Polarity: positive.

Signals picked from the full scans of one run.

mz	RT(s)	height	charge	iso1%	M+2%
145.954	923	2.4e1	-	-	-
102.093	923	1.7e1	-	-	-
112.967	923	1.1e1	-	-	-
109.514	923	6.1e0	-	-	-
149.024	924	1.4e1	-	-	-
610.185	924	1.3e1	-	-	-
244.883	924	1.2e1	-	-	-
119.956	924	9.1e0	-	-	-
572.436	924	8.0e0	-	-	-
807.203	924	6.1e0	-	-	-
158.984	925	5.1e0	-	-	-
791.227	926	1.1e1	-	-	-
136.019	928	1.4e1	-	-	-
149.932	929	2.7e1	-	-	-
339.344	929	1.6e1	-	-	-
102.125	929	9.8e0	-	-	-
716.549	929	7.8e0	-	-	-
199.180	929	5.1e0	-	-	-
103.958	930	1.6e1	-	-	-
108.515	930	9.0e0	-	-	-
595.157	930	7.7e0	-	-	-
223.990	933	1.7e1	-	-	-
139.986	933	1.6e1	-	-	-
186.979	933	1.5e1	-	-	-
702.539	933	1.5e1	-	-	-
172.984	933	1.4e1	-	-	-
410.349	933	1.1e1	-	-	-
658.507	934	2.4e1	-	-	-
113.967	934	1.5e1	-	-	-
612.192	934	8.1e0	-	-	-
105.956	934	8.1e0	-	-	-
428.360	934	5.1e0	-	-	-
369.297	935	5.4e0	-	-	-
415.391	936	1.5e1	-	-	-
100.077	936	8.1e0	-	-	-
430.400	936	5.2e0	-	-	-
700.174	936	4.1e0	-	-	-
102.090	937	1.9e1	-	-	-
717.207	937	9.1e0	-	-	-
669.310	937	8.1e0	-	-	-
156.981	937	7.1e0	-	-	-
112.089	937	6.1e0	-	-	-
665.537	937	5.1e0	-	-	-
554.437	937	5.1e0	-	-	-
883.239	937	3.0e0	-	-	-
614.478	938	2.5e1	-	-	-
611.186	938	1.2e1	-	-	-
100.958	938	1.0e1	-	-	-
536.157	939	2.5e1	-	-	-
241.883	939	8.4e0	-	-	-
616.487	939	6.1e0	-	-	-
715.204	940	2.3e1	-	-	-
149.934	940	2.2e1	-	-	-
228.195	940	1.3e1	-	-	-
571.471	940	1.1e1	-	-	-
377.324	940	1.0e1	-	-	-
394.348	940	7.1e0	-	-	-
113.013	940	6.1e0	-	-	-
146.973	940	5.1e0	-	-	-
537.156	941	1.8e1	-	-	-
244.885	941	8.1e0	-	-	-
112.967	941	7.1e0	-	-	-
500.839	941	6.9e0	-	-	-
141.962	942	1.5e1	-	-	-
554.160	942	8.1e0	-	-	-
668.280	943	2.0e1	-	-	-
396.327	943	1.4e1	-	-	-
715.191	944	2.1e1	-	-	-
746.560	944	1.3e1	-	-	-
144.981	944	1.3e1	-	-	-
124.090	944	1.0e1	-	-	-
498.407	944	6.1e0	-	-	-
537.173	945	2.0e1	-	-	-
927.236	945	1.7e1	-	-	-
482.826	945	1.6e1	-	-	-
482.397	946	2.0e1	-	-	-
171.153	946	1.5e1	-	-	-
244.885	946	8.1e0	-	-	-
371.304	946	8.1e0	-	-	-
395.215	947	2.5e1	-	-	-
410.923	947	2.3e1	-	-	-
791.224	947	7.2e0	-	-	-
313.226	947	5.1e0	-	-	-
738.612	947	4.1e0	-	-	-
427.374	948	1.4e1	-	-	-
542.408	948	7.1e0	-	-	-
133.972	949	1.5e1	-	-	-
440.361	949	1.3e1	-	-	-
142.100	949	9.1e0	-	-	-
452.387	949	8.1e0	-	-	-
663.489	949	5.1e0	-	-	-
145.952	950	1.9e1	-	-	-
171.148	950	1.6e1	-	-	-
117.063	950	3.2e0	-	-	-
137.964	950	3.0e0	-	-	-
482.406	951	2.5e1	-	-	-
282.283	951	1.8e1	-	-	-
136.016	951	1.0e1	-	-	-
443.334	951	9.1e0	-	-	-
928.225	951	5.1e0	-	-	-
570.452	952	2.8e1	1	54	-
135.971	952	7.1e0	-	-	-
424.369	953	7.1e0	-	-	-
702.531	954	1.3e1	-	-	-
527.432	954	9.1e0	-	-	-
357.259	954	6.8e0	-	-	-
596.595	955	6.1e0	-	-	-
624.200	955	4.1e0	-	-	-
484.389	956	2.5e1	-	-	-
283.265	956	1.1e1	-	-	-
537.170	957	1.9e1	-	-	-
244.885	957	9.9e0	-	-	-
139.983	957	9.1e0	-	-	-
659.524	957	7.7e0	-	-	-
103.958	958	1.7e1	-	-	-
271.274	959	2.8e1	-	-	-
228.192	959	2.3e1	-	-	-
184.986	959	1.4e1	-	-	-
615.477	959	1.1e1	-	-	-
684.212	959	7.1e0	-	-	-
284.909	959	7.1e0	-	-	-
226.177	959	6.1e0	-	-	-
153.130	959	5.1e0	-	-	-
335.273	960	1.3e1	-	-	-
406.934	960	8.1e0	-	-	-
108.908	961	1.3e1	-	-	-
537.179	962	1.7e1	-	-	-
715.199	962	1.3e1	-	-	-
149.017	962	1.2e1	-	-	-
443.319	962	1.0e1	-	-	-
482.819	962	1.0e1	-	-	-
172.984	962	6.1e0	-	-	-
139.988	963	1.3e1	-	-	-
350.263	963	1.1e1	-	-	-
144.985	964	1.8e1	-	-	-
611.193	964	9.1e0	-	-	-
408.342	964	5.1e0	-	-	-
145.953	965	1.2e1	-	-	-
136.021	965	9.0e0	-	-	-
284.909	965	7.1e0	-	-	-
102.073	966	1.5e1	-	-	-
438.378	966	1.2e1	-	-	-
538.165	966	1.1e1	-	-	-
100.077	966	4.1e0	-	-	-
149.022	967	1.9e1	-	-	-
117.067	967	5.1e0	-	-	-
119.956	967	3.0e0	-	-	-
528.426	968	1.2e1	-	-	-
101.011	968	9.1e0	-	-	-
354.280	968	9.1e0	-	-	-
659.537	968	5.1e0	-	-	-
537.163	969	1.7e1	-	-	-
179.068	969	5.1e0	-	-	-
379.308	969	5.1e0	-	-	-
170.095	970	1.7e1	-	-	-
357.261	970	8.1e0	-	-	-
105.955	970	7.8e0	-	-	-
100.072	970	5.0e0	-	-	-
313.226	971	5.1e0	-	-	-
103.083	972	7.1e0	-	-	-
112.087	972	6.1e0	-	-	-
274.172	972	3.0e0	-	-	-
209.150	972	2.0e0	-	-	-
149.931	973	2.5e1	-	-	-
610.191	973	1.3e1	-	-	-
142.094	973	1.0e1	-	-	-
217.110	973	1.0e1	-	-	-
279.233	973	3.0e0	-	-	-
391.279	974	1.8e1	-	-	-
282.271	974	1.4e1	-	-	-
146.983	974	1.1e1	-	-	-
172.988	974	8.1e0	-	-	-
122.082	974	6.1e0	-	-	-
170.098	975	2.2e1	-	-	-
142.097	975	1.4e1	-	-	-
482.831	975	1.1e1	-	-	-
149.019	975	9.1e0	-	-	-
199.179	975	6.1e0	-	-	-
193.152	975	4.1e0	-	-	-
195.122	976	1.0e1	-	-	-
715.210	976	5.1e0	-	-	-
171.148	977	1.9e1	-	-	-
271.273	977	1.7e1	-	-	-
427.370	977	8.0e0	-	-	-
377.314	977	7.1e0	-	-	-
295.231	977	4.1e0	-	-	-
391.286	978	1.8e1	-	-	-
396.338	978	1.1e1	-	-	-
489.337	978	5.1e0	-	-	-
384.340	979	1.5e1	-	-	-
108.906	980	1.1e1	-	-	-
658.494	980	7.1e0	-	-	-
103.089	981	5.1e0	-	-	-
378.274	981	4.1e0	-	-	-
142.100	983	1.3e1	-	-	-
140.996	983	9.1e0	-	-	-
401.277	983	5.1e0	-	-	-
242.284	984	8.9e0	-	-	-
468.382	984	7.1e0	-	-	-
484.395	985	1.2e1	-	-	-
136.018	985	9.7e0	-	-	-
392.280	985	5.1e0	-	-	-
439.374	985	3.0e0	-	-	-
391.282	986	1.2e1	-	-	-
684.195	986	2.0e0	-	-	-
144.981	988	2.0e1	-	-	-
228.193	988	1.3e1	-	-	-
284.298	988	6.1e0	-	-	-
120.057	988	5.2e0	-	-	-
139.987	988	3.0e0	-	-	-
186.967	988	3.0e0	-	-	-
237.163	988	3.0e0	-	-	-
106.910	989	8.1e0	-	-	-
182.184	989	4.1e0	-	-	-
113.072	989	3.0e0	-	-	-
106.906	990	9.1e0	-	-	-
199.186	990	6.1e0	-	-	-
494.801	990	3.0e0	-	-	-
124.089	991	1.2e1	-	-	-
261.064	992	6.1e0	-	-	-
242.289	992	5.1e0	-	-	-
102.129	993	2.0e1	-	-	-
401.283	993	5.1e0	-	-	-
485.377	993	3.0e0	-	-	-
147.932	995	1.9e1	-	-	-
103.956	995	1.3e1	-	-	-
139.994	995	3.0e0	-	-	-
149.935	996	2.0e1	-	-	-
146.982	996	8.8e0	-	-	-
392.294	996	4.1e0	-	-	-
102.124	997	1.5e1	-	-	-
111.015	997	9.1e0	-	-	-
195.122	997	4.1e0	-	-	-
186.219	997	3.0e0	-	-	-
482.399	998	5.9e0	-	-	-
112.090	998	4.1e0	-	-	-
111.093	998	4.1e0	-	-	-
100.509	1003	1.4e1	-	-	-
147.936	1004	1.4e1	-	-	-
116.106	1004	4.1e0	-	-	-
130.157	1006	2.0e0	-	-	-
243.874	1010	6.1e0	-	-	-
614.490	1010	3.0e0	-	-	-
234.964	1011	4.1e0	-	-	-
130.157	1011	2.0e0	-	-	-
184.987	1012	3.0e0	-	-	-
105.955	1015	5.1e0	-	-	-
106.909	1016	6.1e0	-	-	-
144.979	1017	1.4e1	-	-	-
100.508	1019	7.1e0	-	-	-
147.931	1020	1.1e1	-	-	-
146.979	1020	8.1e0	-	-	-
226.177	1022	1.4e1	-	-	-
108.905	1022	5.1e0	-	-	-
124.092	1022	4.1e0	-	-	-
149.930	1023	1.6e1	-	-	-
103.954	1026	1.4e1	-	-	-
261.067	1028	3.0e0	-	-	-
102.090	1029	2.7e1	-	-	-
105.953	1029	7.1e0	-	-	-
236.966	1030	7.1e0	-	-	-
146.984	1030	7.1e0	-	-	-
112.085	1031	5.1e0	-	-	-
102.127	1033	1.9e1	-	-	-
108.080	1033	4.1e0	-	-	-
142.093	1035	5.1e0	-	-	-
171.148	1037	7.1e0	-	-	-
108.909	1039	8.1e0	-	-	-
170.100	1039	6.1e0	-	-	-
146.978	1040	6.1e0	-	-	-
144.984	1041	1.6e1	-	-	-
236.158	1041	2.0e0	-	-	-
144.980	1042	1.3e1	-	-	-
234.965	1045	7.6e0	-	-	-
106.907	1045	6.1e0	-	-	-
142.097	1047	7.1e0	-	-	-
236.963	1048	9.1e0	-	-	-
149.934	1049	1.9e1	-	-	-
103.087	1050	6.1e0	-	-	-
140.146	1053	4.1e0	-	-	-
103.955	1054	8.4e0	-	-	-
610.198	1054	4.1e0	-	-	-
685.207	1055	1.0e1	-	-	-
170.091	1055	7.1e0	-	-	-
130.162	1056	7.1e0	-	-	-
149.932	1057	1.3e1	-	-	-
684.203	1057	9.1e0	-	-	-
758.228	1057	3.0e0	-	-	-
124.088	1058	8.1e0	-	-	-
111.094	1058	5.1e0	-	-	-
171.142	1059	5.1e0	-	-	-
146.984	1059	5.1e0	-	-	-
103.132	1059	3.0e0	-	-	-
338.337	1060	1.5e1	-	-	-
357.262	1061	2.3e1	-	-	-
217.107	1061	1.3e1	-	-	-
102.129	1061	1.1e1	-	-	-
663.463	1061	4.1e0	-	-	-
686.201	1062	4.1e0	-	-	-
113.076	1062	3.6e0	-	-	-
401.283	1063	2.3e1	1	26	-
362.925	1064	2.7e1	-	-	-
462.856	1065	1.7e1	-	-	-
170.091	1065	6.1e0	-	-	-
144.985	1065	5.8e0	-	-	-
147.931	1066	1.6e1	-	-	-
110.950	1073	2.1e1	-	-	-
375.783	1073	1.7e1	-	-	-
204.967	1074	2.4e1	-	-	-
131.970	1075	2.5e1	-	-	-
110.016	1075	1.9e1	-	-	-
127.457	1076	1.9e1	-	-	-
236.940	1076	1.8e1	-	-	-
176.973	1077	2.8e1	-	-	-
597.630	1077	2.4e1	-	-	-
225.891	1077	2.3e1	-	-	-
642.622	1077	2.1e1	-	-	-
272.871	1077	2.1e1	-	-	-
318.795	1077	1.9e1	-	-	-
116.974	1077	1.5e1	-	-	-
508.684	1077	1.2e1	-	-	-
411.762	1078	2.8e1	-	-	-
155.003	1078	2.7e1	-	-	-
673.609	1078	1.6e1	-	-	-
522.671	1079	2.9e1	-	-	-
297.874	1079	2.6e1	-	-	-
131.974	1079	2.4e1	-	-	-
412.784	1079	2.4e1	-	-	-
636.597	1079	2.3e1	-	-	-
244.875	1079	2.2e1	-	-	-
637.594	1079	1.8e1	-	-	-
499.689	1079	1.8e1	-	-	-
252.854	1079	1.3e1	-	-	-
405.752	1080	2.7e1	-	-	-
513.687	1080	2.0e1	-	-	-
668.576	1080	1.5e1	-	-	-
127.965	1080	1.1e1	-	-	-
474.680	1081	2.6e1	-	-	-
595.622	1081	2.0e1	-	-	-
625.584	1081	1.9e1	-	-	-
544.654	1081	1.8e1	-	-	-
517.672	1081	1.7e1	-	-	-
639.593	1081	1.7e1	-	-	-
786.482	1081	1.6e1	-	-	-
730.525	1081	1.6e1	-	-	-
827.443	1081	1.5e1	-	-	-
685.578	1081	1.3e1	-	-	-
442.761	1083	2.8e1	-	-	-
440.752	1083	2.3e1	-	-	-
669.573	1083	2.3e1	-	-	-
171.974	1083	2.1e1	-	-	-
296.866	1083	1.8e1	-	-	-
163.936	1083	1.0e1	-	-	-
521.685	1084	2.3e1	-	-	-
548.646	1084	1.9e1	-	-	-
678.570	1084	1.7e1	-	-	-
518.668	1084	1.6e1	-	-	-
153.958	1084	1.2e1	-	-	-
439.765	1085	2.8e1	-	-	-
255.855	1085	2.6e1	-	-	-
448.777	1085	2.0e1	-	-	-
666.579	1085	1.5e1	-	-	-
888.413	1085	1.2e1	-	-	-
414.793	1085	1.2e1	-	-	-
402.746	1086	2.4e1	-	-	-
126.971	1086	2.3e1	-	-	-
440.756	1086	2.1e1	-	-	-
546.636	1086	2.0e1	-	-	-
688.556	1086	1.5e1	-	-	-
437.765	1087	2.0e1	-	-	-
644.582	1087	1.9e1	-	-	-
543.640	1087	1.5e1	-	-	-
708.534	1087	1.4e1	-	-	-
343.893	1087	1.2e1	-	-	-
384.844	1087	1.2e1	-	-	-
401.739	1088	2.7e1	-	-	-
409.762	1089	2.4e1	-	-	-
326.841	1089	1.8e1	-	-	-
195.915	1089	1.1e1	-	-	-
799.468	1089	9.8e0	-	-	-
296.868	1090	1.7e1	-	-	-
595.660	1091	1.6e1	-	-	-
549.643	1091	1.4e1	-	-	-
263.865	1092	2.7e1	-	-	-
382.837	1092	2.5e1	-	-	-
479.712	1092	1.4e1	-	-	-
822.465	1092	1.2e1	-	-	-
267.901	1092	8.1e0	-	-	-
276.854	1094	1.3e1	-	-	-
138.980	1095	2.6e1	-	-	-
728.553	1095	9.1e0	-	-	-
386.847	1096	1.5e1	-	-	-
399.740	1096	1.4e1	-	-	-
111.971	1096	1.3e1	-	-	-
110.979	1096	1.0e1	-	-	-
554.645	1097	1.1e1	-	-	-
125.964	1098	1.6e1	-	-	-
147.952	1099	1.4e1	-	-	-
340.815	1099	6.1e0	-	-	-
380.839	1100	2.5e1	-	-	-
